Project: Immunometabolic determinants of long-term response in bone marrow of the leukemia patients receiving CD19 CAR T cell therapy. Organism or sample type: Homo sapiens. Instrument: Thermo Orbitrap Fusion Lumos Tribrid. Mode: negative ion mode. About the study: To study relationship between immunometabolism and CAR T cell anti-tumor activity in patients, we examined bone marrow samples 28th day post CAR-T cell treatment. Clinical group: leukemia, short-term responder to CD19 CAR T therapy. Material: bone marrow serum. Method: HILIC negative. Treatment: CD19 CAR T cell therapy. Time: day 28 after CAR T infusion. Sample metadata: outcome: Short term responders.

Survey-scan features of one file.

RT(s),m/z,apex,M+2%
396,87.045,8.7e4,-
396,128.035,8.1e4,-
396,325.089,7.7e4,-
397,271.963,6.2e5,-
397,173.082,4.1e5,-
397,119.947,2.8e5,-
397,212.090,2.6e5,-
397,202.929,2.6e5,-
397,185.082,1.0e5,-
397,133.051,1.0e5,-
397,203.935,8.3e4,-
397,105.016,5.7e5,-
397,165.148,2.1e5,-
398,174.077,1.3e5,-
398,157.014,1.1e5,-
399,321.147,9.3e4,-
399,268.801,9.1e4,-
399,146.983,1.1e5,-
399,128.072,7.5e4,-
401,251.104,2.7e5,-
401,257.819,1.5e5,-
401,255.822,1.5e5,-
401,539.251,1.2e5,-
401,261.892,8.5e4,-
401,111.020,8.6e5,-
401,145.014,2.4e5,-
401,176.093,9.5e4,-
402,213.880,1.3e5,-
404,627.376,1.1e5,-
404,239.988,9.3e4,-
404,357.109,5.2e5,-
404,189.040,2.0e5,-
404,415.068,1.2e5,-
405,72.993,9.8e4,-
405,309.171,7.5e4,-
405,208.935,8.8e5,-
405,199.059,6.2e5,-
405,156.053,4.2e5,-
405,210.932,3.7e5,-
405,232.925,2.9e5,-
405,286.912,2.6e5,-
405,195.906,1.6e5,-
405,94.981,1.5e5,-
405,88.040,1.4e5,-
405,182.032,1.4e5,-
405,288.909,1.0e5,-
406,194.906,1.1e6,-
406,212.090,7.0e5,-
406,330.029,1.4e5,-
406,337.057,1.1e5,-
406,188.046,1.0e5,-
406,196.902,9.6e4,-
406,209.934,8.6e4,-
406,119.017,5.8e5,-
406,179.038,2.6e5,-
406,173.004,1.3e5,-
406,294.093,8.4e4,-
407,286.000,2.2e5,-
407,96.976,2.0e5,-
407,272.883,1.9e5,-
407,341.966,1.3e5,-
407,290.969,1.2e5,-
407,235.954,1.1e5,-
407,218.093,1.3e5,-
408,170.833,1.1e5,-
408,192.959,7.5e4,-
408,217.003,5.6e5,-
408,146.966,4.3e5,-
408,115.004,2.5e5,-
408,116.972,2.3e5,-
408,116.010,1.5e5,-
408,171.027,1.5e5,-
408,250.982,1.0e5,-
408,118.969,8.8e4,-
408,177.903,8.7e4,-
408,174.934,8.4e4,-
408,181.037,8.3e4,-
408,168.836,7.4e4,-
409,172.958,5.4e5,-
409,98.972,2.0e5,-
409,142.020,1.4e5,-
409,217.048,1.4e5,-
409,154.947,1.4e5,-
409,156.067,7.4e4,-
409,87.020,3.8e5,-
409,196.994,2.8e5,-
409,269.088,1.4e5,-
409,202.939,1.3e5,-
409,108.902,8.7e4,-
410,221.031,3.7e5,-
410,181.072,3.0e5,-
410,132.946,2.3e5,-
410,328.901,1.1e5,-
410,228.064,1.3e5,-
411,434.948,1.7e5,29
412,187.001,7.9e5,7
412,436.907,1.3e5,-
412,744.855,1.1e5,-
413,142.975,9.0e5,7
413,646.877,5.6e5,47
